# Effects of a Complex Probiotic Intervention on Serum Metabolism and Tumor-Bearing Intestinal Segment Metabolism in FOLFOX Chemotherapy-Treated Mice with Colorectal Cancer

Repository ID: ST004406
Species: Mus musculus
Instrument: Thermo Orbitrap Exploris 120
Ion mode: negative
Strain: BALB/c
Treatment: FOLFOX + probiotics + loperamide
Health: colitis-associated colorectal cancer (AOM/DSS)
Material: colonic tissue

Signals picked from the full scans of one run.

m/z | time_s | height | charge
401.208 | 182 | 2.0e5 | -
355.917 | 182 | 1.9e5 | -
534.921 | 182 | 1.9e5 | -
730.837 | 182 | 1.6e5 | -
608.909 | 182 | 1.5e5 | -
158.980 | 182 | 1.5e5 | -
212.957 | 182 | 1.5e5 | -
340.926 | 182 | 1.5e5 | -
604.863 | 183 | 1.4e6 | 1
736.792 | 183 | 1.4e6 | -
552.894 | 183 | 1.3e6 | 1
550.875 | 183 | 1.2e6 | 1
1080.707 | 183 | 1.1e6 | -
834.768 | 183 | 1.1e6 | 1
452.899 | 183 | 1.1e6 | -
737.787 | 183 | 1.1e6 | -
885.750 | 183 | 9.4e5 | 1
356.939 | 183 | 8.8e5 | -
735.796 | 183 | 8.6e5 | -
436.904 | 183 | 8.3e5 | -
1002.697 | 183 | 8.3e5 | 1
787.774 | 183 | 7.6e5 | -
904.720 | 183 | 7.5e5 | 1
953.709 | 183 | 7.2e5 | 1
942.802 | 183 | 7.2e5 | -
1051.684 | 183 | 6.2e5 | 1
71.875 | 183 | 6.0e5 | -
690.808 | 183 | 6.0e5 | -
738.781 | 183 | 5.9e5 | -
854.736 | 183 | 5.8e5 | -
1001.703 | 183 | 5.7e5 | -
748.849 | 183 | 5.5e5 | -
1082.696 | 183 | 5.4e5 | -
1050.690 | 183 | 5.3e5 | -
1120.643 | 183 | 5.2e5 | -
932.748 | 183 | 5.2e5 | -
534.881 | 183 | 5.1e5 | -
835.269 | 183 | 4.9e5 | -
689.807 | 183 | 4.2e5 | -
786.281 | 183 | 4.1e5 | -
954.208 | 183 | 4.0e5 | 2
1100.678 | 183 | 4.0e5 | -
738.288 | 183 | 3.9e5 | -
1003.198 | 183 | 3.6e5 | 2
1101.664 | 183 | 3.5e5 | 2
688.305 | 183 | 3.5e5 | -
1099.681 | 183 | 3.4e5 | -
632.857 | 183 | 3.1e5 | -
510.883 | 183 | 2.9e5 | -
951.718 | 183 | 2.9e5 | -
1002.199 | 183 | 2.8e5 | -
379.224 | 183 | 2.7e5 | -
652.849 | 183 | 2.6e5 | -
1118.653 | 183 | 2.6e5 | -
1000.706 | 183 | 2.5e5 | 2
785.286 | 183 | 2.5e5 | -
903.232 | 183 | 2.4e5 | -
834.277 | 183 | 2.3e5 | -
76.312 | 183 | 2.3e5 | -
132.946 | 183 | 2.2e5 | -
714.792 | 183 | 2.1e5 | -
438.902 | 183 | 2.0e5 | -
171.006 | 183 | 1.9e5 | -
87.199 | 183 | 1.7e5 | -
789.755 | 183 | 1.7e5 | -
1122.139 | 183 | 1.7e5 | -
637.820 | 183 | 1.6e5 | -
240.951 | 183 | 1.4e5 | -
855.732 | 183 | 5.2e5 | 2
805.748 | 183 | 5.1e5 | 1
756.760 | 183 | 4.3e5 | -
904.226 | 183 | 3.4e5 | -
454.897 | 183 | 2.9e5 | -
1122.624 | 183 | 2.8e5 | 1
840.752 | 183 | 2.7e5 | -
755.765 | 183 | 2.7e5 | -
1103.655 | 183 | 2.7e5 | -
353.208 | 183 | 2.5e5 | -
739.279 | 183 | 2.5e5 | 2
855.240 | 183 | 2.4e5 | -
1022.664 | 183 | 2.1e5 | 1
666.802 | 183 | 1.9e5 | -
657.788 | 183 | 1.9e5 | -
665.803 | 183 | 1.8e5 | -
1020.675 | 183 | 1.6e5 | 1
648.849 | 184 | 1.3e6 | 1
170.969 | 184 | 2.4e5 | -
638.813 | 184 | 2.4e5 | -
742.776 | 184 | 2.4e5 | -
202.938 | 184 | 2.3e5 | -
172.985 | 184 | 2.0e5 | -
956.196 | 184 | 2.0e5 | -
639.806 | 184 | 2.0e5 | -
233.029 | 184 | 1.9e5 | -
1104.643 | 184 | 1.9e5 | -
807.244 | 184 | 1.8e5 | 2
838.744 | 184 | 1.7e5 | -
391.151 | 184 | 1.7e5 | -
757.264 | 184 | 1.5e5 | -
87.008 | 184 | 1.4e6 | -
119.016 | 184 | 7.8e5 | -
179.038 | 184 | 5.8e5 | -
689.783 | 184 | 4.2e5 | -
757.751 | 184 | 3.6e5 | -
708.764 | 184 | 3.4e5 | -
707.771 | 184 | 3.3e5 | -
190.035 | 184 | 3.1e5 | -
658.783 | 184 | 3.0e5 | -
159.029 | 184 | 2.7e5 | -
706.776 | 184 | 2.2e5 | -
956.684 | 184 | 2.2e5 | 2
237.061 | 184 | 1.9e5 | -
924.680 | 184 | 1.8e5 | 1
744.776 | 184 | 1.7e5 | -
824.721 | 184 | 1.7e5 | -
242.043 | 184 | 1.5e5 | -
221.154 | 184 | 1.4e5 | -
114.980 | 185 | 5.5e5 | -
690.784 | 185 | 3.5e5 | -
644.798 | 185 | 3.3e5 | -
147.946 | 185 | 2.7e5 | -
758.744 | 185 | 2.6e5 | -
134.047 | 185 | 2.6e5 | -
888.712 | 185 | 2.2e5 | -
760.725 | 185 | 1.7e5 | -
609.793 | 185 | 1.6e5 | -
161.035 | 185 | 1.4e5 | -
102.056 | 186 | 5.0e5 | -
159.077 | 186 | 4.9e5 | -
709.755 | 186 | 3.1e5 | -
137.996 | 186 | 3.1e5 | -
659.774 | 186 | 2.7e5 | -
660.765 | 186 | 1.9e5 | 2
646.798 | 186 | 1.9e5 | -
730.713 | 186 | 1.8e5 | -
678.748 | 186 | 1.6e5 | -
729.720 | 186 | 1.5e5 | -
155.021 | 186 | 9.2e5 | -
726.744 | 186 | 2.8e5 | 1
592.811 | 186 | 2.4e5 | -
826.707 | 186 | 1.9e5 | -
679.740 | 186 | 1.7e5 | 2
711.738 | 186 | 1.4e5 | -
830.673 | 186 | 1.4e5 | -
158.970 | 187 | 8.2e5 | -
546.822 | 187 | 5.4e5 | 1
189.087 | 187 | 4.4e5 | -
154.036 | 187 | 4.1e5 | -
628.767 | 187 | 4.0e5 | 1
112.985 | 187 | 2.4e5 | -
728.728 | 187 | 2.4e5 | -
630.747 | 187 | 2.3e5 | -
160.949 | 187 | 2.2e5 | -
710.743 | 187 | 1.8e5 | 2
631.743 | 187 | 1.6e5 | -
116.959 | 187 | 1.5e5 | -
233.077 | 188 | 7.4e5 | -
117.954 | 188 | 1.8e5 | -
610.786 | 188 | 1.7e5 | -
334.837 | 188 | 1.4e6 | 1
135.029 | 188 | 6.7e5 | -
492.834 | 188 | 5.1e5 | -
530.791 | 188 | 4.8e5 | 1
590.811 | 188 | 4.7e5 | -
394.858 | 188 | 4.3e5 | -
494.833 | 188 | 2.2e5 | -
532.768 | 188 | 1.5e5 | 1
434.793 | 188 | 1.4e5 | -
236.860 | 189 | 1.4e6 | -
252.892 | 189 | 1.1e6 | -
448.845 | 189 | 1.0e6 | 1
432.814 | 189 | 8.4e5 | 1
171.066 | 189 | 8.1e5 | -
304.114 | 189 | 7.7e5 | -
103.003 | 189 | 3.2e5 | -
254.890 | 189 | 2.5e5 | -
181.014 | 189 | 2.0e5 | -
292.827 | 189 | 1.8e5 | -
167.021 | 190 | 1.1e6 | -
296.882 | 190 | 3.3e5 | -
238.858 | 190 | 2.8e5 | -
493.831 | 190 | 2.8e5 | -
396.856 | 190 | 1.6e5 | -
591.807 | 190 | 2.8e5 | -
227.067 | 190 | 2.5e5 | -
175.072 | 190 | 2.1e5 | -
156.005 | 190 | 1.5e5 | -
353.843 | 191 | 2.6e5 | -
228.027 | 191 | 2.5e5 | -
161.944 | 191 | 2.3e5 | -
451.820 | 192 | 1.8e5 | -
376.065 | 193 | 4.3e5 | -
395.853 | 193 | 3.0e5 | -
196.001 | 193 | 2.3e5 | -
670.836 | 193 | 1.7e5 | -
205.082 | 193 | 9.4e5 | -
135.023 | 193 | 3.0e5 | -
515.101 | 193 | 2.4e5 | -
530.848 | 193 | 1.5e5 | -
416.840 | 193 | 1.4e5 | -
297.876 | 194 | 1.5e5 | -
193.985 | 195 | 1.4e6 | -
162.939 | 195 | 9.3e5 | -
185.093 | 195 | 6.2e5 | -
474.882 | 195 | 3.9e5 | 1
572.858 | 195 | 2.8e5 | -
163.024 | 195 | 2.6e5 | -
392.936 | 195 | 2.2e5 | -
490.913 | 195 | 2.1e5 | -
136.964 | 195 | 1.9e5 | -
202.083 | 195 | 1.6e5 | -
294.028 | 195 | 1.1e6 | 1
376.905 | 195 | 5.9e5 | 1
334.894 | 195 | 4.4e5 | -
432.871 | 195 | 2.6e5 | -
318.863 | 195 | 2.0e5 | -
379.879 | 195 | 1.4e5 | -
128.035 | 196 | 8.9e5 | 1
199.035 | 196 | 8.7e5 | -
278.928 | 196 | 6.2e5 | 1
236.918 | 196 | 2.8e5 | -
246.013 | 196 | 2.0e5 | -
220.886 | 196 | 1.5e5 | -
415.230 | 197 | 6.8e5 | -
321.082 | 197 | 6.4e5 | -
290.087 | 197 | 2.9e5 | -
133.014 | 197 | 1.7e5 | -
209.045 | 197 | 1.5e5 | -
458.908 | 197 | 1.4e5 | -
187.097 | 197 | 1.7e6 | -
254.014 | 197 | 1.5e6 | -
190.015 | 197 | 1.1e6 | -
130.050 | 197 | 1.0e6 | -
262.954 | 197 | 8.3e5 | -
344.957 | 197 | 6.2e5 | -
216.098 | 197 | 5.3e5 | -
236.004 | 197 | 4.3e5 | -
360.931 | 197 | 4.2e5 | -
305.044 | 197 | 3.0e5 | -
135.970 | 197 | 2.8e5 | -
278.985 | 197 | 2.3e5 | -
212.053 | 197 | 2.2e5 | -
125.900 | 197 | 1.8e5 | -
378.103 | 197 | 1.8e5 | -
302.072 | 197 | 1.7e5 | -
238.993 | 197 | 1.4e5 | -
590.965 | 198 | 7.0e5 | -
508.963 | 198 | 6.2e5 | -
426.960 | 198 | 5.6e5 | -
360.988 | 198 | 5.0e5 | -
161.056 | 198 | 4.8e5 | -
442.991 | 198 | 4.6e5 | -
485.001 | 198 | 3.2e5 | -
524.994 | 198 | 2.9e5 | -
532.926 | 198 | 1.4e5 | -
252.045 | 199 | 1.0e6 | -
374.040 | 199 | 6.9e5 | -
522.015 | 199 | 6.8e5 | -
604.018 | 199 | 6.6e5 | -
456.043 | 199 | 5.6e5 | -
686.021 | 199 | 5.2e5 | -
538.046 | 199 | 4.5e5 | -
158.009 | 199 | 3.1e5 | -
334.048 | 199 | 1.4e6 | -
154.947 | 199 | 1.3e6 | -
416.051 | 199 | 1.2e6 | -
586.972 | 199 | 8.1e5 | -
627.974 | 199 | 8.1e5 | -
762.958 | 199 | 8.0e5 | -
696.987 | 199 | 8.0e5 | 1
498.054 | 199 | 7.7e5 | -
565.967 | 199 | 6.0e5 | -
844.961 | 199 | 5.1e5 | -
402.998 | 199 | 4.8e5 | -
122.022 | 199 | 4.6e5 | -
778.990 | 199 | 4.4e5 | 1
580.057 | 199 | 4.3e5 | -
709.978 | 199 | 4.3e5 | -
320.996 | 199 | 3.7e5 | -
533.987 | 199 | 3.6e5 | -
721.956 | 199 | 3.5e5 | -
884.953 | 199 | 3.1e5 | -
199.069 | 199 | 2.6e5 | -
803.958 | 199 | 2.4e5 | -
635.990 | 199 | 2.2e5 | -
512.985 | 199 | 1.8e5 | -
567.004 | 199 | 1.5e5 | -
822.978 | 199 | 1.4e5 | -
622.078 | 200 | 1.6e6 | 1
172.957 | 200 | 1.6e6 | -
738.997 | 200 | 1.4e6 | -
173.017 | 200 | 1.2e6 | -
179.037 | 200 | 1.2e6 | -
155.001 | 200 | 1.2e6 | -
246.108 | 200 | 1.2e6 | -
87.008 | 200 | 1.1e6 | -
119.016 | 200 | 1.1e6 | -
241.091 | 200 | 1.0e6 | -
704.081 | 200 | 1.0e6 | 1
810.045 | 200 | 9.3e5 | 1
591.022 | 200 | 9.1e5 | 1
529.121 | 200 | 8.8e5 | -
821.000 | 200 | 8.8e5 | 1
147.029 | 200 | 7.1e5 | -
715.036 | 200 | 6.7e5 | -
611.123 | 200 | 6.3e5 | -
663.497 | 200 | 6.1e5 | 2
196.993 | 200 | 5.9e5 | -
179.055 | 200 | 5.5e5 | -
750.024 | 200 | 5.1e5 | -
892.048 | 200 | 4.9e5 | -
668.975 | 200 | 4.9e5 | -
615.991 | 200 | 4.9e5 | 2
704.499 | 200 | 4.6e5 | -
291.006 | 200 | 4.5e5 | -
182.031 | 200 | 4.4e5 | -
373.009 | 200 | 4.2e5 | -
177.040 | 200 | 4.1e5 | -
553.986 | 200 | 3.9e5 | -
255.109 | 200 | 3.8e5 | -
166.983 | 200 | 3.7e5 | -
926.963 | 200 | 3.7e5 | -
745.500 | 200 | 3.6e5 | 2
94.980 | 200 | 3.5e5 | -
903.003 | 200 | 3.3e5 | -
594.988 | 200 | 3.3e5 | -
624.057 | 200 | 3.2e5 | -
715.490 | 200 | 3.1e5 | -
757.481 | 200 | 3.1e5 | -
633.488 | 200 | 3.0e5 | -
688.972 | 200 | 2.9e5 | -
171.027 | 200 | 2.9e5 | -
916.008 | 200 | 2.8e5 | -
832.028 | 200 | 2.7e5 | -
138.987 | 200 | 2.7e5 | -
651.518 | 200 | 2.7e5 | -
102.019 | 200 | 2.7e5 | -
159.029 | 200 | 2.6e5 | -
894.027 | 200 | 2.5e5 | -
575.491 | 200 | 2.4e5 | -
860.990 | 200 | 2.3e5 | -
237.061 | 200 | 2.2e5 | -
209.003 | 200 | 2.1e5 | -
249.025 | 200 | 2.1e5 | -
337.235 | 200 | 2.0e5 | -
82.004 | 200 | 2.0e5 | -
363.250 | 200 | 1.9e5 | -
750.978 | 200 | 1.9e5 | -
985.007 | 200 | 1.7e5 | -
1008.968 | 200 | 1.7e5 | -
455.011 | 200 | 1.6e5 | -
89.037 | 200 | 1.6e5 | -
710.477 | 200 | 1.6e5 | -
299.027 | 200 | 1.5e5 | -
740.974 | 200 | 1.5e5 | -
810.464 | 200 | 1.4e5 | -
73.000 | 200 | 1.4e5 | -
187.108 | 201 | 1.6e6 | -
234.046 | 201 | 1.3e6 | -
564.036 | 201 | 1.2e6 | -
281.107 | 201 | 1.2e6 | 1
562.057 | 201 | 1.1e6 | -
286.032 | 201 | 1.1e6 | -
365.115 | 201 | 1.1e6 | -
447.118 | 201 | 9.7e5 | -
152.044 | 201 | 9.3e5 | -
173.008 | 201 | 8.0e5 | -
364.058 | 201 | 7.9e5 | -
482.034 | 201 | 7.7e5 | -
231.027 | 201 | 7.1e5 | -
282.056 | 201 | 6.9e5 | -
180.990 | 201 | 6.5e5 | -
668.021 | 201 | 6.2e5 | -
752.004 | 201 | 5.4e5 | -
190.035 | 201 | 5.0e5 | -
717.087 | 201 | 4.9e5 | -
400.031 | 201 | 4.2e5 | -
622.495 | 201 | 4.0e5 | -
119.048 | 201 | 3.6e5 | -
232.093 | 201 | 3.5e5 | -
592.485 | 201 | 3.4e5 | -
274.039 | 201 | 3.1e5 | -
834.006 | 201 | 3.1e5 | -
586.018 | 201 | 3.1e5 | -
644.060 | 201 | 3.0e5 | -
670.001 | 201 | 3.0e5 | -
674.490 | 201 | 2.9e5 | -
193.034 | 201 | 2.9e5 | -
716.479 | 201 | 2.7e5 | -
112.988 | 201 | 2.7e5 | -
593.474 | 201 | 2.4e5 | -
116.972 | 201 | 2.2e5 | -
111.008 | 201 | 2.2e5 | -
812.024 | 201 | 2.0e5 | -
553.009 | 201 | 2.0e5 | -
687.459 | 201 | 1.9e5 | -
686.469 | 201 | 1.9e5 | -
361.234 | 201 | 1.6e5 | -
145.014 | 201 | 1.5e5 | -
839.484 | 201 | 1.5e5 | -
